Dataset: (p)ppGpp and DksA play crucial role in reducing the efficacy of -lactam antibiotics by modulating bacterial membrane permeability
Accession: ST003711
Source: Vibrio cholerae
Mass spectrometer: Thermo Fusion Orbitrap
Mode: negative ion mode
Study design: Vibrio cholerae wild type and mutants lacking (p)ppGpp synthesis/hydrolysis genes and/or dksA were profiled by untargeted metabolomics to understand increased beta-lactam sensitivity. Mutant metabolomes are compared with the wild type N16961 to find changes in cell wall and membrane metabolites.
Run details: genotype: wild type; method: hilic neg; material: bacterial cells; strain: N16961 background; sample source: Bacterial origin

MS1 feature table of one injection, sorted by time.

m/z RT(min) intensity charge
222.968 3.21 1.1e4 -
618.445 3.21 1.0e4 -
970.137 3.21 9.0e3 -
433.649 3.21 8.6e3 -
394.650 3.21 8.3e3 -
348.925 3.21 7.7e3 -
209.854 3.21 7.5e3 -
412.622 3.21 7.4e3 -
372.988 3.21 6.5e3 -
536.524 3.21 5.9e3 -
201.802 3.21 5.4e3 -
406.630 3.24 3.6e4 -
482.559 3.24 3.4e4 -
293.066 3.24 3.1e4 -
556.492 3.24 2.2e4 -
466.585 3.24 2.1e4 -
558.489 3.24 2.0e4 -
554.495 3.24 1.8e4 -
540.518 3.24 1.8e4 -
630.425 3.24 1.6e4 -
706.355 3.24 1.6e4 -
300.869 3.24 1.5e4 -
690.381 3.24 1.5e4 -
614.451 3.24 1.5e4 -
135.045 3.24 1.5e4 -
692.378 3.24 1.4e4 -
708.352 3.24 1.4e4 -
632.422 3.24 1.4e4 -
329.153 3.24 1.3e4 -
986.111 3.24 1.2e4 -
764.314 3.24 1.1e4 -
780.287 3.24 9.5e3 -
295.063 3.24 9.0e3 -
972.134 3.24 8.9e3 -
676.404 3.24 8.7e3 -
674.407 3.24 8.6e3 -
766.311 3.24 8.0e3 -
782.284 3.24 7.4e3 -
694.375 3.24 7.2e3 -
470.580 3.24 6.9e3 -
462.591 3.24 6.5e3 -
215.033 3.24 5.8e3 -
216.908 3.24 5.8e3 -
598.477 3.24 5.7e3 -
155.071 3.24 5.6e3 -
748.339 3.24 5.6e3 -
341.745 3.24 5.1e3 -
657.444 3.24 5.0e3 -
704.357 3.27 1.4e4 -
538.520 3.27 1.4e4 -
634.419 3.27 1.0e4 -
612.454 3.27 9.3e3 -
139.975 3.27 7.9e3 -
600.474 3.27 7.5e3 -
524.544 3.27 6.4e3 -
567.537 3.27 6.0e3 -
171.947 3.27 5.7e3 -
121.039 3.27 5.7e3 -
522.547 3.27 5.2e3 -
342.726 3.30 1.1e4 -
571.131 3.30 1.0e4 -
286.854 3.30 8.5e3 -
507.221 3.30 6.7e3 -
364.773 3.30 6.6e3 -
160.844 3.30 6.1e3 -
581.514 3.30 5.5e3 -
254.080 3.33 4.0e4 -
256.077 3.33 1.3e4 -
990.106 3.33 1.2e4 -
281.099 3.33 1.1e4 -
702.360 3.33 9.3e3 -
234.158 3.33 9.0e3 -
310.898 3.33 8.6e3 -
318.029 3.33 8.0e3 -
676.708 3.33 7.8e3 -
984.114 3.33 6.5e3 -
118.927 3.33 6.4e3 -
252.819 3.33 6.3e3 -
258.819 3.33 6.1e3 -
160.061 3.36 3.3e4 -
152.035 3.36 3.2e4 -
290.841 3.36 1.4e4 -
507.581 3.36 8.1e3 -
250.822 3.36 8.0e3 -
640.731 3.36 7.6e3 -
282.809 3.36 7.4e3 -
253.827 3.36 6.9e3 -
350.757 3.36 6.6e3 -
778.290 3.36 6.1e3 -
622.760 3.36 5.8e3 -
103.040 3.39 2.3e4 -
478.565 3.39 1.3e4 -
492.866 3.39 1.2e4 -
424.968 3.39 1.0e4 -
357.215 3.39 9.2e3 -
280.812 3.39 7.8e3 -
400.962 3.39 7.5e3 -
155.911 3.39 7.4e3 -
167.837 3.39 6.0e3 -
585.509 3.39 5.6e3 -
493.605 3.39 5.6e3 -
124.001 3.39 5.4e3 -
260.851 3.39 5.4e3 -
259.816 3.42 2.6e4 -
988.109 3.42 1.1e4 -
674.711 3.42 9.9e3 -
509.579 3.42 9.6e3 -
352.755 3.42 8.2e3 -
346.928 3.42 8.1e3 -
544.513 3.42 7.9e3 -
399.077 3.42 7.3e3 -
118.969 3.42 6.7e3 -
134.866 3.42 6.5e3 -
326.752 3.42 6.5e3 -
256.822 3.42 6.5e3 -
192.959 3.42 5.5e3 -
120.928 3.45 2.7e4 -
344.723 3.45 7.6e3 -
349.077 3.45 6.7e3 -
418.934 3.45 6.2e3 -
136.997 3.45 6.2e3 -
230.103 3.45 6.2e3 -
166.835 3.45 6.1e3 -
573.111 3.45 5.5e3 -
330.069 3.48 4.8e4 -
376.983 3.48 2.6e4 -
488.871 3.48 1.8e4 -
269.078 3.48 1.4e4 -
562.804 3.48 9.8e3 -
182.930 3.48 8.2e3 -
474.895 3.48 8.0e3 -
454.910 3.48 7.8e3 -
314.885 3.48 7.6e3 -
714.663 3.48 6.2e3 -
602.775 3.48 6.1e3 -
376.799 3.48 5.9e3 -
502.657 3.48 5.2e3 -
268.071 3.51 2.4e4 -
452.913 3.51 1.8e4 -
268.793 3.51 1.4e4 -
278.822 3.51 1.1e4 -
144.045 3.51 8.9e3 -
327.029 3.51 7.3e3 -
351.035 3.54 3.4e4 -
414.939 3.54 3.2e4 -
416.936 3.54 2.5e4 -
490.869 3.54 2.5e4 -
289.000 3.54 1.1e4 -
397.080 3.54 1.0e4 -
366.770 3.54 9.7e3 -
368.025 3.54 9.6e3 -
104.954 3.54 9.0e3 -
185.057 3.54 8.6e3 -
335.061 3.54 8.4e3 -
158.127 3.54 7.3e3 -
166.835 3.54 6.8e3 -
304.048 3.54 6.8e3 -
340.729 3.54 6.3e3 -
434.996 3.54 5.8e3 -
100.933 3.54 5.7e3 -
698.690 3.54 5.4e3 -
526.845 3.54 5.3e3 -
436.939 3.54 5.3e3 -
183.103 3.54 5.2e3 -
687.479 3.54 5.1e3 -
304.054 3.57 5.1e4 -
365.051 3.57 3.8e4 -
325.032 3.57 2.0e4 -
564.801 3.57 1.3e4 -
638.734 3.57 9.3e3 -
566.798 3.57 9.0e3 -
449.012 3.57 8.6e3 -
352.051 3.57 6.1e3 -
274.867 3.57 5.6e3 -
548.827 3.57 5.6e3 -
188.093 3.60 3.5e4 -
450.916 3.60 1.7e4 -
398.965 3.60 1.0e4 -
472.898 3.60 7.9e3 -
226.937 3.60 6.2e3 -
416.848 3.60 6.0e3 -
453.229 3.60 5.7e3 -
102.064 3.60 5.4e3 -
173.082 3.63 5.4e4 -
378.980 3.63 1.7e4 -
248.174 3.63 8.4e3 -
116.080 3.63 7.9e3 -
438.983 3.63 7.1e3 -
221.843 3.63 6.7e3 -
134.897 3.63 5.2e3 -
231.135 3.66 1.7e4 -
219.845 3.66 9.9e3 -
331.073 3.66 6.4e3 -
191.056 3.68 5.2e3 -
118.918 3.71 3.1e4 -
115.921 3.71 1.3e4 -
285.783 3.71 1.0e4 -
173.004 3.71 7.9e3 -
301.902 3.71 6.5e3 -
282.809 3.71 6.1e3 -
283.786 3.74 1.1e4 -
374.802 3.74 8.6e3 -
317.965 3.74 6.4e3 -
523.700 3.74 5.8e3 -
260.762 3.77 4.1e4 -
335.881 3.77 3.1e4 -
234.004 3.77 2.1e4 -
337.879 3.77 1.3e4 -
225.972 3.77 1.3e4 -
216.099 3.77 1.0e4 -
213.017 3.77 8.6e3 -
283.931 3.77 8.3e3 -
180.016 3.77 7.4e3 -
302.867 3.77 6.8e3 -
373.837 3.77 6.7e3 -
302.746 3.77 6.7e3 -
705.545 3.77 5.9e3 -
435.646 3.77 5.8e3 -
371.840 3.77 5.6e3 -
209.854 3.77 5.2e3 -
220.971 3.80 2.9e4 -
299.905 3.80 2.5e4 -
243.978 3.80 2.0e4 -
359.716 3.80 1.4e4 -
266.796 3.80 1.3e4 -
151.039 3.80 1.3e4 -
166.861 3.80 1.0e4 -
229.048 3.80 1.0e4 -
292.838 3.80 9.9e3 -
336.159 3.80 9.7e3 -
208.935 3.80 8.2e3 -
447.770 3.80 7.6e3 -
200.174 3.80 7.4e3 -
309.934 3.80 6.3e3 -
782.285 3.80 6.1e3 -
213.038 3.80 5.9e3 -
356.742 3.80 5.8e3 -
693.565 3.80 5.6e3 -
384.831 3.80 5.4e3 -
358.199 3.80 5.2e3 -
333.884 3.83 3.5e4 -
102.957 3.83 2.6e4 -
164.839 3.83 2.0e4 -
319.907 3.83 1.8e4 -
317.910 3.83 1.7e4 -
245.975 3.83 1.3e4 -
248.019 3.83 1.2e4 -
710.349 3.83 9.3e3 -
166.835 3.83 8.1e3 -
321.904 3.83 7.8e3 -
175.061 3.83 7.4e3 -
524.545 3.83 6.3e3 -
125.035 3.83 5.7e3 -
449.767 3.83 5.0e3 -
133.015 3.86 3.8e4 -
408.627 3.86 3.0e4 -
171.030 3.86 2.1e4 -
259.952 3.86 2.0e4 -
261.949 3.86 1.4e4 -
281.934 3.86 1.0e4 -
707.542 3.86 9.6e3 -
250.973 3.86 8.1e3 -
213.880 3.86 7.7e3 -
324.914 3.86 7.2e3 -
225.186 3.86 6.1e3 -
93.034 3.86 6.0e3 -
263.890 3.86 6.0e3 -
120.929 3.86 5.9e3 -
154.037 3.86 5.6e3 -
124.001 3.86 5.3e3 -
581.514 3.86 5.2e3 -
223.975 3.89 3.8e4 -
297.907 3.89 3.5e4 -
162.842 3.89 2.1e4 -
307.936 3.89 1.3e4 -
276.825 3.89 1.3e4 -
208.001 3.89 1.1e4 -
444.247 3.89 1.0e4 -
248.973 3.89 9.8e3 -
361.713 3.89 8.8e3 -
380.889 3.89 7.9e3 -
145.950 3.89 7.7e3 -
672.410 3.89 7.5e3 -
691.568 3.89 6.4e3 -
388.658 3.89 6.3e3 -
270.791 3.89 6.2e3 -
143.915 3.89 6.1e3 -
166.836 3.89 6.0e3 -
284.895 3.89 6.0e3 -
188.972 3.89 5.9e3 -
182.032 3.89 5.8e3 -
291.962 3.89 5.2e3 -
146.966 3.92 3.0e4 -
159.030 3.92 2.0e4 -
130.957 3.92 1.4e4 -
181.048 3.92 1.2e4 -
686.386 3.92 1.2e4 -
266.090 3.95 1.3e4 -
357.719 3.95 9.7e3 -
298.752 3.95 9.2e3 -
168.858 3.95 8.7e3 -
462.591 3.95 8.6e3 -
766.311 3.95 6.8e3 -
374.682 3.95 5.8e3 -
136.863 3.95 5.6e3 -
166.051 3.98 1.5e4 -
278.055 3.98 1.1e4 -
598.477 3.98 6.4e3 -
178.044 3.98 5.5e3 -
636.417 3.98 5.3e3 -
216.908 3.98 5.1e3 -
254.968 3.98 5.1e3 -
211.001 4.01 6.8e3 -
341.745 4.01 5.1e3 -
146.025 4.04 1.3e4 -
93.046 4.04 1.1e4 -
456.698 4.04 9.2e3 -
604.563 4.04 8.1e3 -
526.636 4.07 2.2e4 -
528.633 4.07 2.0e4 -
235.919 4.07 1.7e4 -
380.768 4.07 1.6e4 -
512.659 4.07 1.5e4 -
602.566 4.07 1.3e4 -
524.638 4.07 1.3e4 -
306.835 4.07 1.2e4 -
584.594 4.07 1.2e4 -
530.630 4.07 1.2e4 -
676.498 4.07 1.1e4 -
327.095 4.07 9.2e3 -
678.495 4.07 8.5e3 -
314.867 4.07 7.9e3 -
216.945 4.10 2.9e4 -
362.796 4.10 2.4e4 -
436.729 4.10 2.1e4 -
266.882 4.10 2.1e4 -
288.864 4.10 2.0e4 -
510.661 4.10 1.7e4 -
360.799 4.10 1.6e4 -
312.869 4.10 1.4e4 -
682.618 4.10 1.2e4 -
117.006 4.10 1.1e4 -
117.033 4.10 1.1e4 -
406.872 4.10 1.0e4 -
660.524 4.10 1.0e4 -
424.844 4.10 1.0e4 -
322.843 4.10 8.8e3 -
248.911 4.10 8.6e3 -
412.750 4.10 8.4e3 -
296.895 4.10 7.3e3 -
666.645 4.10 7.3e3 -
734.457 4.10 7.2e3 -
322.898 4.10 7.2e3 -
410.846 4.10 6.7e3 -
420.755 4.10 6.6e3 -
494.688 4.10 5.3e3 -
396.776 4.10 5.2e3 -
103.040 4.10 5.0e3 -
338.817 4.13 3.1e4 -
340.814 4.13 3.1e4 -
286.867 4.13 2.7e4 -
212.934 4.13 2.2e4 -
176.975 4.13 2.2e4 -
117.004 4.13 2.2e4 -
450.706 4.13 1.9e4 -
434.732 4.13 1.4e4 -
536.751 4.13 9.9e3 -
516.782 4.13 9.0e3 -
364.794 4.13 8.9e3 -
500.774 4.13 7.7e3 -
214.931 4.13 7.3e3 -
350.912 4.13 7.2e3 -
398.773 4.13 7.0e3 -
333.023 4.13 6.6e3 -
582.597 4.13 6.0e3 -
304.838 4.16 4.8e4 -
310.958 4.16 4.8e4 -
378.770 4.16 3.8e4 -
384.890 4.16 3.2e4 -
348.914 4.16 3.2e4 -
460.820 4.16 2.9e4 -
264.885 4.16 2.6e4 -
420.867 4.16 2.2e4 -
442.849 4.16 2.1e4 -
534.753 4.16 2.0e4 -
241.884 4.16 1.8e4 -
498.776 4.16 1.7e4 -
332.940 4.16 1.6e4 -
532.756 4.16 1.5e4 -
368.917 4.16 1.5e4 -
214.996 4.16 1.5e4 -
342.812 4.16 1.5e4 -
444.846 4.16 1.4e4 -
608.686 4.16 1.3e4 -
243.881 4.16 1.3e4 -
422.846 4.16 1.2e4 -
572.709 4.16 1.2e4 -
540.873 4.16 1.2e4 -
222.963 4.16 1.2e4 -
482.802 4.16 1.2e4 -
